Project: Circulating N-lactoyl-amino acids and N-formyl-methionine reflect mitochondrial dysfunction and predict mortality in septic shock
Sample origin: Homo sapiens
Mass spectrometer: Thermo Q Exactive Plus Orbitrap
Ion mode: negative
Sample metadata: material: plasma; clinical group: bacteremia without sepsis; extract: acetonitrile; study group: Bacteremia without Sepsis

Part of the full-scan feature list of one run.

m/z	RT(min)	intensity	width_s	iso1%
262.620	3.22	2.7e5	16	-
484.284	3.22	2.6e5	8	26
270.798	3.22	2.5e5	11	-
355.040	3.22	2.5e5	8	37
266.804	3.22	2.5e5	11	-
255.135	3.22	2.4e5	14	-
188.093	3.22	2.3e5	14	-
239.040	3.22	2.3e5	6	-
336.160	3.22	2.2e5	12	-
212.839	3.22	1.8e5	11	-
313.120	3.22	1.7e5	13	-
147.030	3.22	1.4e5	12	-
476.183	3.22	1.4e5	9	50
358.173	3.22	1.3e5	7	-
282.033	3.22	1.1e5	8	-
465.249	3.22	1.1e5	12	-
275.037	3.22	1.1e5	13	-
137.892	3.22	1.1e5	12	-
282.778	3.22	1.1e5	8	-
383.160	3.22	1.0e5	8	-
226.816	3.22	9.7e4	8	-
272.796	3.22	9.7e4	9	-
271.041	3.22	9.5e4	11	-
301.052	3.22	9.4e4	11	-
139.040	3.22	8.9e4	9	-
245.139	3.22	8.9e4	11	-
298.061	3.22	8.2e4	12	-
398.104	3.22	8.2e4	12	-
246.044	3.22	7.6e4	8	-
729.352	3.22	7.6e4	7	-
169.834	3.22	7.5e4	9	-
342.734	3.22	7.4e4	8	-
90.010	3.22	7.1e4	53	-
159.030	3.22	6.7e4	14	-
304.042	3.22	6.6e4	6	-
277.096	3.22	6.1e4	9	-
182.028	3.22	5.7e4	11	-
273.057	3.22	5.7e4	9	-
187.134	3.22	5.5e4	14	-
757.272	3.22	5.3e4	28	-
112.896	3.22	5.2e4	15	-
309.102	3.22	5.1e4	9	-
396.113	3.22	5.0e4	18	-
623.343	3.22	4.8e4	15	-
87.020	3.22	4.6e4	34	-
245.012	3.22	4.3e4	9	-
257.151	3.22	4.3e4	12	-
156.043	3.22	4.3e4	9	-
228.813	3.22	4.3e4	8	-
311.050	3.24	4.1e5	9	30
268.801	3.24	3.9e5	11	-
71.014	3.24	3.5e5	17	-
134.061	3.24	3.2e5	9	-
382.161	3.24	2.4e5	9	48
95.953	3.24	1.9e5	13	-
217.027	3.24	1.6e5	9	-
284.775	3.24	1.4e5	12	-
112.955	3.24	1.3e5	11	-
326.760	3.24	1.2e5	11	-
711.088	3.24	1.0e5	7	-
315.164	3.24	1.0e5	9	-
291.075	3.24	9.9e4	9	-
261.088	3.24	9.4e4	7	-
479.302	3.24	9.2e4	9	-
329.152	3.24	9.1e4	11	-
200.986	3.24	7.6e4	14	-
122.976	3.24	7.0e4	13	-
291.053	3.24	6.7e4	7	-
713.358	3.24	6.0e4	11	-
344.730	3.24	5.9e4	8	-
167.837	3.24	5.8e4	13	-
202.961	3.24	5.6e4	9	-
208.062	3.24	5.5e4	9	-
92.931	3.24	5.3e4	15	-
181.058	3.24	5.2e4	11	-
277.033	3.24	5.2e4	11	-
275.982	3.24	5.1e4	12	-
346.117	3.24	5.0e4	7	-
123.902	3.24	4.6e4	19	-
170.833	3.24	4.4e4	9	-
287.087	3.24	3.9e4	11	-
161.009	3.26	4.6e5	15	-
220.971	3.26	4.0e5	13	-
257.078	3.26	3.3e5	9	-
110.899	3.26	3.0e5	18	-
433.127	3.26	3.0e5	12	21
495.297	3.26	2.4e5	20	27
343.995	3.26	2.2e5	14	-
113.049	3.26	1.8e5	9	-
93.010	3.26	1.7e5	135	-
222.968	3.26	1.6e5	15	-
374.163	3.26	1.6e5	9	51
162.843	3.26	1.6e5	14	-
186.041	3.26	1.5e5	11	-
371.105	3.26	1.4e5	13	-
405.119	3.26	1.3e5	12	-
286.772	3.26	1.3e5	12	-
115.004	3.26	1.2e5	19	-
164.840	3.26	1.2e5	14	-
211.061	3.26	1.2e5	11	-
149.025	3.26	1.1e5	7	-
328.757	3.26	9.9e4	11	-
258.992	3.26	9.6e4	13	-
110.036	3.26	9.0e4	12	-
172.098	3.26	8.6e4	13	-
488.193	3.26	8.3e4	9	-
262.060	3.26	8.2e4	12	-
173.057	3.26	7.8e4	13	-
473.157	3.26	7.8e4	17	-
182.032	3.26	7.6e4	14	-
267.135	3.26	7.4e4	12	-
342.078	3.26	7.3e4	12	-
414.232	3.26	7.3e4	9	-
315.136	3.26	7.2e4	11	-
166.835	3.26	7.1e4	13	-
186.077	3.26	7.0e4	9	-
291.084	3.26	7.0e4	12	-
280.938	3.26	6.2e4	11	-
575.217	3.26	6.0e4	9	-
301.121	3.26	5.6e4	9	-
373.102	3.26	5.4e4	12	-
184.005	3.26	5.4e4	6	-
167.108	3.26	5.4e4	14	-
363.076	3.26	5.1e4	9	-
129.024	3.26	4.7e4	5	-
142.015	3.26	4.7e4	14	-
412.217	3.26	4.5e4	18	-
327.067	3.26	4.5e4	11	-
366.205	3.26	4.4e4	9	-
119.050	3.26	4.1e4	12	-
82.030	3.26	4.0e4	15	-
94.030	3.26	3.9e4	59	-
255.114	3.26	3.7e4	18	-
245.061	3.28	3.1e5	7	-
276.978	3.28	2.3e5	12	-
312.909	3.28	2.1e5	17	26
158.003	3.28	2.1e5	11	-
174.964	3.28	1.8e5	11	-
292.071	3.28	1.7e5	8	-
163.040	3.28	1.7e5	12	-
166.984	3.28	1.4e5	14	-
132.900	3.28	1.3e5	15	-
443.257	3.28	1.3e5	19	26
352.155	3.28	9.9e4	12	67
263.122	3.28	8.4e4	17	-
175.001	3.28	8.3e4	11	-
244.138	3.28	8.0e4	10	-
267.109	3.28	7.1e4	7	-
250.982	3.28	6.8e4	14	-
199.002	3.28	5.1e4	11	-
343.651	3.28	4.7e4	14	-
294.179	3.28	4.6e4	7	-
220.061	3.28	4.5e4	8	-
231.028	3.28	4.4e4	12	-
173.968	3.28	3.9e4	12	-
279.087	3.28	3.8e4	6	-
132.954	3.28	3.4e4	34	-
330.919	3.30	5.1e5	13	26
195.103	3.30	3.7e5	11	11
210.932	3.30	2.8e5	14	-
240.028	3.30	2.3e5	7	25
135.045	3.30	1.7e5	13	-
254.939	3.30	1.7e5	27	-
158.939	3.30	1.5e5	14	-
260.044	3.30	1.2e5	9	-
329.923	3.30	1.1e5	12	-
278.975	3.30	1.1e5	12	-
197.046	3.30	1.1e5	14	-
251.945	3.30	1.0e5	26	-
285.124	3.30	7.7e4	13	-
339.109	3.30	7.1e4	11	-
214.997	3.30	6.1e4	15	-
311.912	3.30	5.2e4	10	-
94.928	3.30	3.4e4	10	-
252.942	3.32	4.2e5	27	-
200.035	3.32	2.5e5	8	-
197.958	3.32	2.0e5	28	-
234.931	3.32	1.2e5	29	-
342.141	3.32	1.2e5	13	47
627.139	3.32	8.0e4	8	-
202.032	3.32	7.8e4	7	-
277.090	3.32	7.7e4	11	-
253.942	3.32	6.8e4	27	-
236.928	3.32	5.0e4	13	-
221.971	3.32	3.0e4	6	-
313.066	3.34	2.4e5	13	30
276.932	3.34	1.1e5	27	-
209.934	3.34	7.1e4	14	-
445.254	3.34	3.4e4	7	-
162.839	3.36	4.9e5	5	-
160.842	3.36	4.8e5	5	-
197.808	3.36	3.4e5	5	-
195.811	3.36	2.7e5	5	-
310.116	3.36	1.2e5	9	-
286.912	3.36	7.4e4	11	-
259.921	3.36	4.7e4	26	-
367.055	3.36	4.6e4	9	-
348.089	3.36	3.5e4	9	-
250.945	3.36	3.3e4	16	-
185.118	3.36	2.9e4	22	-
258.921	3.38	2.8e5	26	-
346.093	3.38	1.1e5	10	-
323.054	3.38	6.5e4	9	-
257.925	3.38	5.9e4	26	-
385.028	3.40	3.9e4	9	-
92.931	3.40	3.8e4	20	-
282.052	3.40	3.4e4	7	-
245.078	3.42	3.1e5	10	10
187.019	3.42	1.0e5	11	-
253.019	3.42	8.7e4	18	-
344.190	3.42	2.8e4	9	-
134.074	3.42	2.7e4	5	-
160.842	3.44	6.7e5	5	-
162.839	3.44	6.4e5	5	-
197.808	3.44	4.7e5	4	-
195.811	3.44	3.5e5	5	-
185.022	3.44	2.8e5	11	-
199.805	3.44	2.3e5	4	-
164.836	3.44	2.0e5	5	-
193.013	3.44	8.4e4	9	-
158.119	3.44	4.3e4	9	-
162.042	3.44	4.1e4	13	-
167.021	3.46	1.9e5	5	-
114.031	3.46	1.4e5	10	-
288.113	3.46	1.4e5	9	-
137.036	3.46	1.1e5	11	-
97.005	3.46	8.8e4	10	-
232.925	3.46	6.0e4	22	-
195.011	3.46	3.2e4	6	-
577.233	3.46	2.8e4	5	-
248.024	3.46	2.8e4	9	-
307.052	3.48	2.6e5	9	13
293.055	3.48	8.6e4	9	-
257.078	3.48	8.3e4	10	-
295.052	3.48	3.0e4	6	-
343.149	3.51	1.1e5	8	-
287.105	3.53	2.3e5	10	31
374.164	3.53	1.7e5	6	-
375.162	3.53	6.8e4	6	-
643.290	3.53	4.2e4	9	-
840.003	3.53	3.3e4	10	-
619.289	3.55	4.0e5	6	31
599.321	3.55	1.4e5	6	33
597.306	3.55	1.1e5	6	-
279.126	3.55	9.8e4	6	-
411.108	3.55	5.0e4	9	-
621.305	3.55	4.1e4	5	-
363.165	3.55	3.9e4	14	-
694.667	3.55	3.4e4	15	-
215.015	3.57	3.0e5	9	-
217.012	3.57	1.1e5	9	-
199.954	3.57	9.1e4	27	-
332.077	3.57	5.4e4	15	-
838.671	3.57	3.3e4	15	-
344.157	3.59	6.2e5	6	39
595.289	3.59	3.2e5	6	32
200.951	3.59	5.6e4	24	-
197.808	3.61	6.0e5	9	-
195.811	3.61	4.6e5	5	-
164.836	3.61	3.4e5	5	-
199.805	3.61	2.9e5	7	-
180.053	3.61	1.5e5	10	-
303.082	3.61	5.1e4	5	-
278.055	3.61	3.9e4	8	-
526.248	3.63	4.0e5	6	30
299.050	3.63	4.0e5	6	27
352.155	3.63	3.1e5	6	41
298.061	3.63	2.3e5	6	29
195.976	3.63	1.8e5	29	-
599.108	3.63	9.8e4	5	-
597.129	3.63	4.8e4	5	-
695.333	3.63	3.9e4	13	-
944.011	3.63	3.9e4	16	-
302.928	3.63	3.1e4	18	-
139.985	3.65	4.8e5	10	-
382.161	3.65	2.6e5	7	43
355.040	3.65	2.1e5	5	38
325.184	3.65	1.7e5	5	-
328.598	3.65	1.7e5	5	-
293.066	3.65	1.6e5	9	-
711.087	3.65	1.2e5	5	-
252.088	3.65	1.0e5	7	-
197.973	3.65	9.6e4	22	-
462.178	3.65	9.2e4	7	-
383.159	3.65	9.1e4	6	-
99.926	3.65	8.2e4	26	-
295.063	3.65	5.8e4	6	-
280.236	3.65	5.8e4	18	-
350.088	3.65	5.7e4	6	-
98.036	3.65	5.1e4	5	-
335.102	3.65	5.1e4	9	-
141.031	3.65	4.8e4	36	-
217.062	3.65	3.8e4	15	-
295.228	3.65	3.7e4	11	-
839.336	3.65	3.2e4	19	-
138.988	3.65	3.1e4	19	-
248.980	3.65	3.1e4	15	-
264.626	3.67	4.1e5	8	-
627.139	3.67	3.6e5	5	30
335.650	3.67	2.8e5	5	-
611.380	3.67	1.7e5	8	34
288.779	3.67	1.6e5	19	-
550.246	3.67	1.6e5	11	27
531.264	3.67	7.7e4	7	-
108.920	3.67	6.3e4	27	-
120.049	3.67	5.9e4	13	-
138.056	3.67	5.9e4	10	-
836.008	3.67	5.8e4	7	-
291.210	3.67	4.4e4	10	-
836.674	3.67	4.2e4	16	-
127.943	3.67	3.9e4	12	-
227.202	3.67	3.8e4	22	-
695.999	3.67	3.1e4	21	-
218.941	3.67	3.0e4	18	-
330.481	3.67	2.9e4	19	-
72.943	3.69	6.0e5	24	-
299.080	3.69	4.5e5	6	-
140.976	3.69	3.8e5	27	11
87.973	3.69	3.1e5	29	-
89.970	3.69	2.5e5	22	-
429.241	3.69	1.9e5	6	-
367.040	3.69	1.8e5	10	24
264.101	3.69	1.6e5	6	-
193.979	3.69	1.6e5	24	-
74.940	3.69	1.5e5	19	-
127.051	3.69	1.5e5	6	-
281.617	3.69	1.5e5	6	-
301.078	3.69	1.3e5	7	-
123.949	3.69	1.1e5	16	-
125.946	3.69	9.0e4	27	-
393.265	3.69	5.5e4	5	-
121.044	3.69	4.2e4	10	-
94.995	3.69	4.2e4	7	-
152.023	3.69	4.1e4	6	-
169.087	3.69	2.9e4	19	-
70.946	3.71	6.0e5	25	-
131.035	3.71	6.0e5	11	-
112.999	3.71	5.4e5	13	10
128.035	3.71	5.2e5	11	-
145.051	3.71	3.8e5	11	-
105.019	3.71	2.8e5	12	-
159.066	3.71	2.3e5	12	-
306.058	3.71	1.7e5	10	-
108.030	3.71	1.6e5	11	-
123.048	3.71	1.3e5	13	-
477.211	3.71	8.8e4	7	-
335.152	3.71	8.4e4	5	-
302.115	3.71	8.2e4	5	-
296.617	3.71	8.1e4	6	-
121.033	3.71	7.4e4	7	-
134.013	3.71	7.2e4	7	-
157.051	3.71	7.1e4	21	-
317.114	3.71	7.1e4	5	-
106.923	3.71	5.8e4	27	-
123.020	3.71	5.6e4	13	-
253.218	3.71	4.6e4	25	-
112.986	3.73	7.3e5	15	-
182.028	3.73	6.9e5	5	-
283.082	3.73	6.7e5	6	17
147.066	3.73	6.3e5	6	-
129.056	3.73	6.2e5	21	6
615.103	3.73	6.1e5	6	31
261.008	3.73	6.0e5	6	-
116.035	3.73	5.8e5	13	15
103.037	3.73	5.3e5	5	-
142.051	3.73	4.9e5	15	-
88.004	3.73	4.7e5	15	-
158.082	3.73	4.6e5	6	-
79.957	3.73	4.3e5	5	-
353.182	3.73	4.2e5	6	22
224.057	3.73	4.2e5	5	-
283.264	3.73	3.9e5	22	21
144.067	3.73	3.5e5	7	-
337.168	3.73	3.4e5	6	38
397.208	3.73	3.1e5	6	-
279.233	3.73	2.9e5	20	-
103.036	3.73	2.8e5	6	-
196.029	3.73	2.6e5	7	-
336.160	3.73	2.5e5	10	54
119.045	3.73	2.5e5	15	-
127.015	3.73	2.4e5	17	-
240.984	3.73	2.4e5	5	-
163.007	3.73	2.3e5	10	-
173.082	3.73	2.3e5	12	-
481.245	3.73	2.3e5	8	27
291.054	3.73	2.2e5	8	-
245.013	3.73	2.2e5	6	-
126.031	3.73	2.1e5	16	-
217.035	3.73	2.0e5	6	-
187.098	3.73	1.9e5	13	-
172.062	3.73	1.8e5	6	-
112.015	3.73	1.7e5	23	-
441.234	3.73	1.7e5	6	-
130.051	3.73	1.7e5	17	-
132.055	3.73	1.7e5	5	-
103.046	3.73	1.5e5	5	-
222.077	3.73	1.5e5	5	-
433.185	3.73	1.4e5	6	-
389.159	3.73	1.4e5	5	-
122.025	3.73	1.1e5	39	-
